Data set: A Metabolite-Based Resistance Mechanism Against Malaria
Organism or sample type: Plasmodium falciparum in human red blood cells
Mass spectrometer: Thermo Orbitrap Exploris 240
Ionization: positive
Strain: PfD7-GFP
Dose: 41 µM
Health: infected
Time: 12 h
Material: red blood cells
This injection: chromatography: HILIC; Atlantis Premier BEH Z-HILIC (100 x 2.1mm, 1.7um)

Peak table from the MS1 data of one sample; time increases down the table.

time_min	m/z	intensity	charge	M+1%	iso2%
2.68	307.1218	2.4e5	1	19	-
2.68	158.1536	1.9e5	-	-	-
2.68	137.0507	1.4e5	-	-	-
2.68	751.2215	6.6e4	-	-	-
2.68	137.9872	6.5e4	-	-	-
2.68	296.0628	5.7e4	-	-	-
2.69	195.0985	2.0e5	-	-	-
2.69	251.1386	1.5e5	1	13	-
2.69	118.0609	9.6e4	-	-	-
2.69	302.1956	8.5e4	-	-	-
2.69	175.9983	5.7e4	-	-	-
2.71	111.0914	2.6e5	-	-	-
2.71	337.1323	2.1e5	1	17	-
2.71	276.1008	1.1e5	-	-	-
2.71	137.0368	6.4e4	-	-	-
2.72	680.4786	1.6e5	1	43	-
2.72	86.0962	9.6e4	-	-	-
2.72	258.9525	6.9e4	-	-	-
2.72	476.3057	6.6e4	1	25	-
2.74	619.1625	6.9e4	1	42	-
2.75	234.1504	6.7e4	-	-	-
2.77	94.0649	1.4e5	-	-	-
2.77	663.4522	7.8e4	-	-	-
2.79	76.0391	3.8e5	-	-	-
2.79	226.1005	1.2e5	-	-	-
2.79	254.1595	7.3e4	-	-	-
2.80	728.1888	2.3e5	1	49	11
2.80	166.0720	1.9e5	-	-	-
2.80	744.1631	8.7e4	-	-	-
2.82	83.0602	2.7e5	-	-	-
2.82	124.0391	1.8e5	-	-	-
2.82	228.2681	9.1e4	-	-	-
2.83	676.2072	1.0e5	-	-	-
2.83	334.1457	7.0e4	-	-	-
2.85	329.0607	8.5e4	-	-	-
2.85	307.1350	8.0e4	-	-	-
2.86	335.1662	2.1e5	-	-	-
2.86	308.1314	2.0e5	1	9	-
2.86	436.1952	9.2e4	-	-	-
2.86	435.1991	6.9e4	-	-	-
2.86	349.1578	6.3e4	-	-	-
2.88	336.1626	4.2e5	1	11	-
2.88	651.1443	3.4e5	1	40	35
2.88	335.1422	1.2e5	-	-	-
2.88	338.1782	9.8e4	-	-	-
2.89	195.1224	4.4e5	-	-	-
2.89	669.1785	1.3e5	1	45	32
2.89	690.1083	1.3e5	1	44	32
2.89	674.1339	9.3e4	1	42	32
2.89	292.1321	6.7e4	-	-	-
2.91	163.1227	1.7e5	1	13	-
2.91	696.1895	7.0e4	1	38	-
2.96	167.0924	1.5e5	-	-	-
2.97	172.1329	3.1e5	-	-	-
2.97	200.0849	1.9e5	1	10	-
3.00	171.1489	3.1e5	-	-	-
3.00	130.1588	2.6e5	-	-	-
3.00	685.1660	1.1e5	-	-	-
3.00	697.2098	7.1e4	1	43	31
3.02	76.0391	3.3e5	-	-	-
3.02	191.0482	5.7e4	-	-	-
3.03	203.1831	3.7e5	1	7	-
3.03	862.3116	9.9e4	1	64	20
3.03	660.2128	8.6e4	1	40	-
3.05	104.0704	6.2e4	-	-	-
3.06	76.0391	3.5e5	-	-	-
3.06	684.1628	2.9e5	-	-	-
3.06	707.2388	1.2e5	-	-	-
3.06	248.1410	6.2e4	-	-	-
3.06	701.1401	5.9e4	-	-	-
3.06	246.1867	5.7e4	-	-	-
3.08	706.2184	1.2e5	-	-	-
3.08	90.0911	8.5e4	-	-	-
3.09	171.1489	2.7e5	-	-	-
3.09	245.1280	7.9e4	-	-	-
3.09	269.1256	7.8e4	-	-	-
3.13	700.1367	1.6e5	-	-	-
3.13	276.1801	1.4e5	1	15	-
3.13	305.1967	5.7e4	-	-	-
3.13	240.1016	5.7e4	-	-	-
3.14	61.0476	1.7e5	-	-	-
3.16	294.2270	5.9e4	-	-	-
3.20	171.1489	2.8e5	-	-	-
3.22	118.0860	2.3e5	-	-	-
3.23	76.0391	3.1e5	-	-	-
3.25	114.0659	5.7e5	-	-	-
3.30	69.0446	6.9e4	-	-	-
3.36	60.0806	1.6e5	-	-	-
3.39	194.1172	1.9e5	-	-	-
3.40	375.3211	1.2e5	1	23	18
3.40	374.3007	8.7e4	1	21	-
3.42	130.1588	2.5e5	-	-	-
3.42	708.5102	7.9e4	-	-	-
3.43	190.1070	4.1e5	-	-	-
3.48	194.1171	1.5e5	-	-	-
3.56	106.1134	1.0e5	-	-	-
3.57	148.1137	5.6e5	-	-	-
3.57	104.1220	9.1e4	-	-	-
3.60	231.1699	1.1e5	-	-	-
3.71	105.1037	4.4e5	-	-	-
3.71	284.2062	1.3e5	-	-	-
3.73	207.2063	1.1e5	-	-	-
3.73	130.0972	8.4e4	-	-	-
3.74	148.1137	5.5e5	1	7	-
3.74	76.0391	3.2e5	-	-	-
3.74	147.1173	1.5e5	-	-	-
3.79	146.1173	6.0e4	-	-	-
3.82	194.1172	1.4e5	-	-	-
3.88	61.0476	1.5e5	-	-	-
3.91	214.1434	1.0e5	1	15	-
3.94	243.1825	8.9e4	2	27	-
3.96	171.1489	2.7e5	-	-	-
4.01	194.1172	1.8e5	-	-	-
4.01	292.0957	6.0e4	-	-	-
4.02	83.0602	2.5e5	1	7	-
4.05	160.1280	9.7e4	-	-	-
4.10	171.1489	2.7e5	-	-	-
4.10	194.1172	1.8e5	-	-	-
4.11	160.1351	2.3e5	-	-	-
4.11	160.1394	6.8e4	-	-	-
4.14	76.0391	3.0e5	-	-	-
4.14	130.1588	2.9e5	-	-	-
4.14	654.1304	6.3e4	1	36	-
4.16	160.1286	1.5e5	-	-	-
4.16	393.3384	1.1e5	1	26	-
4.17	161.1301	9.0e4	-	-	-
4.17	206.1205	7.0e4	-	-	-
4.19	269.0876	4.0e5	1	13	-
4.19	374.3007	3.7e5	1	19	-
4.19	194.1171	2.0e5	-	-	-
4.19	144.9819	1.5e5	-	-	-
4.19	263.1386	8.4e4	-	-	-
4.19	127.0724	8.3e4	-	-	-
4.19	388.3164	7.7e4	1	22	-
4.19	146.9801	7.6e4	-	-	-
4.19	123.9405	6.9e4	-	-	-
4.19	150.0547	6.6e4	-	-	-
4.19	203.9708	6.1e4	-	-	-
4.21	172.1329	3.4e5	-	-	-
4.21	168.0652	2.9e5	-	-	-
4.21	375.3210	2.7e5	1	22	7
4.21	651.1443	2.5e5	1	37	29
4.21	112.0503	2.2e5	-	-	-
4.21	307.0434	1.8e5	1	10	-
4.21	291.0695	1.7e5	1	12	-
4.21	188.1278	1.5e5	-	-	-
4.21	313.1249	1.3e5	1	18	-
4.21	228.0975	1.2e5	-	-	-
4.21	151.0962	7.1e4	-	-	-
4.21	107.9666	6.7e4	-	-	-
4.22	137.0455	4.9e5	-	-	-
4.22	195.1224	4.6e5	-	-	-
4.22	101.0595	3.1e5	1	9	-
4.22	228.1954	2.7e5	1	16	-
4.22	273.1382	1.7e5	-	-	-
4.22	201.9753	1.5e5	-	-	-
4.22	287.1538	9.3e4	-	-	-
4.22	244.1903	6.8e4	-	-	-
4.22	226.1798	6.2e4	-	-	-
4.24	259.1226	8.6e4	-	-	-
4.24	202.9732	6.6e4	-	-	-
4.24	272.2328	6.1e4	-	-	-
4.25	76.0755	5.0e5	1	4	-
4.25	118.0860	3.1e5	-	-	-
4.25	186.1485	2.5e5	1	13	-
4.25	160.1372	1.7e5	-	-	-
4.25	416.3728	6.2e4	-	-	-
4.28	130.1588	2.8e5	-	-	-
4.33	74.0711	5.8e4	-	-	-
4.34	194.1172	1.8e5	-	-	-
4.34	102.1275	1.5e5	1	9	-
4.34	160.1295	9.3e4	-	-	-
4.38	90.0911	5.4e5	-	-	-
4.38	160.1374	1.1e5	-	-	-
4.41	134.0809	8.7e4	-	-	-
4.48	707.4899	8.1e4	1	43	-
4.53	111.0914	2.7e5	-	-	-
4.53	184.1077	6.3e4	-	-	-
4.58	365.1272	8.9e4	-	-	-
4.58	260.1235	6.9e4	-	-	-
4.59	171.1489	3.0e5	-	-	-
4.59	72.0806	1.3e5	-	-	-
4.59	91.0945	6.1e4	-	-	-
4.64	706.2183	1.5e5	1	39	-
4.65	184.1441	6.9e4	-	-	-
4.67	126.1006	4.3e5	-	-	-
4.67	382.1789	1.2e5	-	-	-
4.67	127.1227	6.2e4	-	-	-
4.67	198.1598	6.1e4	-	-	-
4.70	190.0121	3.8e5	-	-	-
4.70	660.2130	1.2e5	1	38	-
4.70	684.1629	1.1e5	1	39	-
4.70	284.0461	7.5e4	-	-	-
4.70	288.2528	5.8e4	-	-	-
4.72	68.4644	2.2e5	-	-	-
4.72	167.0831	8.9e4	-	-	-
4.73	726.1734	7.8e4	1	47	-
4.73	341.2429	6.4e4	-	-	-
4.73	742.1472	5.6e4	1	45	-
4.75	170.1172	2.4e5	1	10	-
4.75	268.0722	5.8e4	-	-	-
4.76	171.1488	2.8e5	-	-	-
4.79	166.0806	2.2e5	-	-	-
4.79	619.1625	9.2e4	-	-	-
4.79	166.0801	8.5e4	-	-	-
4.81	118.0860	3.1e5	-	-	-
4.81	268.0110	6.8e4	-	-	-
4.82	194.1171	1.4e5	-	-	-
4.82	190.0859	1.2e5	-	-	-
4.82	341.0614	7.2e4	-	-	-
4.82	367.1428	6.3e4	-	-	-
4.84	663.4520	5.8e4	1	56	-
4.85	196.0938	3.2e5	-	-	-
4.85	171.1489	2.8e5	-	-	-
4.85	131.0490	1.8e5	-	-	-
4.85	495.3420	1.2e5	1	42	-
4.85	166.0919	1.1e5	-	-	-
4.85	281.1491	8.5e4	-	-	-
4.85	578.2270	5.6e4	1	30	-
4.87	302.1164	2.0e5	-	-	-
4.87	325.0875	1.3e5	1	19	-
4.87	210.1094	6.6e4	-	-	-
4.88	60.0442	5.1e5	-	-	-
4.88	173.1093	3.3e5	1	18	-
4.88	132.0982	2.3e5	-	-	-
4.88	803.2358	8.8e4	1	45	-
4.88	172.1099	7.4e4	-	-	-
4.88	336.1695	6.1e4	-	-	-
4.88	173.1030	5.7e4	-	-	-
4.90	192.1227	3.1e5	-	-	-
4.90	192.0104	2.6e5	-	-	-
4.90	167.0832	1.6e5	1	17	-
4.90	132.0971	9.5e4	-	-	-
4.90	191.0093	6.0e4	-	-	-
4.92	171.1027	3.9e5	-	-	-
4.92	787.2742	2.9e5	1	39	-
4.92	779.2587	8.8e4	-	-	-
4.92	155.0796	7.6e4	-	-	-
4.93	149.0595	3.0e5	1	10	-
4.93	133.0987	1.6e5	-	-	-
4.93	167.0836	1.2e5	-	-	-
4.93	210.0497	1.1e5	-	-	-
4.95	191.0156	1.8e5	-	-	-
4.95	103.0541	9.9e4	-	-	-
4.95	282.1808	9.9e4	-	-	-
4.95	166.0932	6.9e4	-	-	-
4.96	204.1159	2.4e5	-	-	-
4.96	204.1132	9.7e4	-	-	-
4.96	387.0842	7.3e4	-	-	-
4.98	315.0752	1.2e5	-	-	-
4.98	350.1851	6.1e4	-	-	-
4.99	205.1198	1.7e5	-	-	-
4.99	137.0707	1.0e5	-	-	-
5.01	106.0860	1.1e5	-	-	-
5.02	200.1278	3.6e5	-	-	-
5.02	353.0999	8.2e4	-	-	-
5.02	298.2735	7.0e4	-	-	-
5.02	139.1225	6.5e4	-	-	-
5.04	243.1699	9.9e4	-	-	-
5.05	309.1374	9.9e4	-	-	-
5.05	162.1122	5.6e4	-	-	-
5.07	158.1173	3.1e5	-	-	-
5.07	319.2221	6.9e4	-	-	-
5.08	240.1226	4.2e5	1	18	-
5.10	132.0983	3.6e5	-	-	-
5.10	749.2760	2.3e5	-	-	-
5.10	754.2866	1.6e5	-	-	-
5.10	745.2743	1.3e5	-	-	-
5.10	86.0985	8.9e4	-	-	-
5.10	85.0282	8.1e4	-	-	-
5.10	212.1059	8.0e4	-	-	-
5.10	132.1205	6.6e4	-	-	-
5.11	204.1276	3.5e5	-	-	-
5.11	76.0391	3.2e5	-	-	-
5.11	133.0986	2.8e5	-	-	-
5.11	132.0816	7.4e4	-	-	-
5.13	461.3577	2.6e5	-	-	-
5.15	87.0995	5.2e5	-	-	-
5.15	204.1173	3.5e5	-	-	-
5.15	205.1197	2.2e5	-	-	-
5.15	234.0265	1.1e5	-	-	-
5.15	447.2017	7.4e4	-	-	-
5.16	138.1154	2.6e5	-	-	-
5.16	133.0993	2.5e5	-	-	-
5.16	173.1281	1.1e5	-	-	-
5.16	319.1155	1.0e5	-	-	-
5.16	794.5463	8.1e4	-	-	-
5.16	313.1249	6.5e4	-	-	-
5.18	769.2514	1.3e5	1	37	-
5.18	341.0974	5.7e4	-	-	-
5.19	132.1073	1.5e5	-	-	-
5.19	275.0531	1.2e5	-	-	-
5.19	145.0493	5.9e4	-	-	-
5.21	64.0156	1.3e5	-	-	-
5.21	447.2553	1.2e5	-	-	-
5.21	269.0876	9.6e4	-	-	-
5.21	755.2899	6.1e4	-	-	-
5.22	307.0434	1.3e5	-	-	-
5.22	204.1329	1.0e5	-	-	-
5.22	139.1223	9.3e4	-	-	-
5.22	462.3610	6.0e4	-	-	-
5.22	746.2778	5.8e4	-	-	-
5.24	100.1118	1.1e5	-	-	-
5.25	90.0911	1.6e5	-	-	-
5.27	60.0442	3.3e5	-	-	-
5.28	76.0391	3.1e5	-	-	-
5.28	111.0914	2.5e5	-	-	-
5.28	700.1365	1.4e5	1	47	-
5.30	97.0758	8.6e4	-	-	-
5.32	202.1435	9.7e4	-	-	-
5.32	368.2190	6.7e4	-	-	-
5.33	195.1223	4.1e5	-	-	-
5.33	374.3006	9.0e4	-	-	-
5.36	166.0859	3.0e5	-	-	-
5.36	209.0915	6.9e4	-	-	-
5.38	159.1489	1.4e5	-	-	-
5.38	330.0879	5.7e4	-	-	-
5.39	171.1488	2.6e5	-	-	-
5.39	265.0993	5.6e4	-	-	-
5.41	76.0391	3.1e5	-	-	-
5.41	69.0697	9.7e4	-	-	-
5.41	262.0852	5.9e4	-	-	-
5.42	142.0860	6.3e4	-	-	-
5.42	266.1105	5.9e4	-	-	-
5.44	195.1223	3.4e5	-	-	-
5.45	260.1059	9.3e4	-	-	-
5.47	542.2056	7.6e4	-	-	-
5.47	144.0955	7.4e4	-	-	-
5.48	217.1542	7.8e4	-	-	-
5.48	243.2790	6.7e4	-	-	-
5.50	79.0211	5.5e5	-	-	-
5.50	195.1223	3.1e5	-	-	-
5.53	132.0983	2.9e5	-	-	-
5.55	260.1235	8.3e4	-	-	-
5.56	259.0475	7.2e4	-	-	-
5.58	144.1058	3.6e5	-	-	-
5.58	145.0985	2.0e5	-	-	-
5.58	144.0475	1.1e5	-	-	-
5.58	259.1759	5.9e4	-	-	-
5.59	234.0266	9.8e4	-	-	-
5.59	222.0888	8.7e4	-	-	-
5.59	785.2255	6.3e4	-	-	-
5.61	69.0697	2.6e5	-	-	-
5.61	281.0292	8.2e4	-	-	-
5.62	79.0211	4.5e5	-	-	-
5.62	138.1155	2.6e5	-	-	-
5.62	133.0987	2.1e5	-	-	-
5.62	80.0493	9.5e4	-	-	-
5.62	116.0816	8.4e4	-	-	-
5.62	275.0531	7.1e4	-	-	-
5.64	195.1223	3.5e5	-	-	-
5.64	175.0862	1.7e5	-	-	-
5.64	447.2019	7.6e4	-	-	-
5.64	527.2488	7.3e4	-	-	-
5.64	86.0979	6.6e4	-	-	-
5.66	447.2553	4.3e5	-	-	-
5.66	319.1155	1.2e5	-	-	-
5.66	244.0923	8.3e4	-	-	-
5.67	132.1049	3.5e5	-	-	-
5.67	185.9830	3.3e5	-	-	-
5.67	76.0391	2.7e5	-	-	-
5.67	144.1075	1.3e5	-	-	-
5.67	144.0781	7.6e4	-	-	-
5.67	132.0813	6.7e4	-	-	-
5.69	360.1983	4.9e5	-	-	-
5.70	144.0475	1.4e5	-	-	-
5.70	448.2587	9.9e4	-	-	-
5.72	122.0709	5.3e5	1	8	3
5.72	118.0860	3.9e5	-	-	-
5.72	145.0986	3.0e5	1	14	-
5.72	279.1334	2.0e5	-	-	-
5.73	309.1181	2.5e5	1	14	-
5.73	194.1171	2.1e5	-	-	-
5.73	266.1187	1.3e5	-	-	-
5.73	361.2017	8.8e4	-	-	-
5.73	274.1215	8.3e4	-	-	-
5.75	166.0835	2.5e5	1	13	-
5.75	759.2692	1.8e5	1	48	-
5.75	266.1085	1.7e5	-	-	-
5.75	267.1268	1.6e5	-	-	-
5.76	188.1390	5.6e5	1	12	-
5.76	265.1186	9.2e4	-	-	-
5.76	144.1123	6.9e4	-	-	-
5.78	329.2064	1.1e5	-	-	-
5.79	374.3005	7.6e4	-	-	-
5.81	194.1171	3.1e5	-	-	-
5.81	190.1434	1.7e5	-	-	-
5.82	276.1007	3.8e5	-	-	-
5.82	162.1233	3.0e5	-	-	-
5.86	186.1121	5.7e5	-	-	-
5.86	156.0418	4.5e5	-	-	-
5.86	164.1277	2.4e5	-	-	-
5.86	382.1901	1.1e5	1	19	-
5.87	195.1224	4.1e5	-	-	-
5.87	261.1804	2.0e5	1	15	-
5.87	159.0913	1.4e5	1	18	-
5.87	178.0859	1.1e5	-	-	-
5.89	394.3521	8.8e4	-	-	-
5.89	76.0755	6.1e4	-	-	-
5.90	374.2139	8.0e4	-	-	-
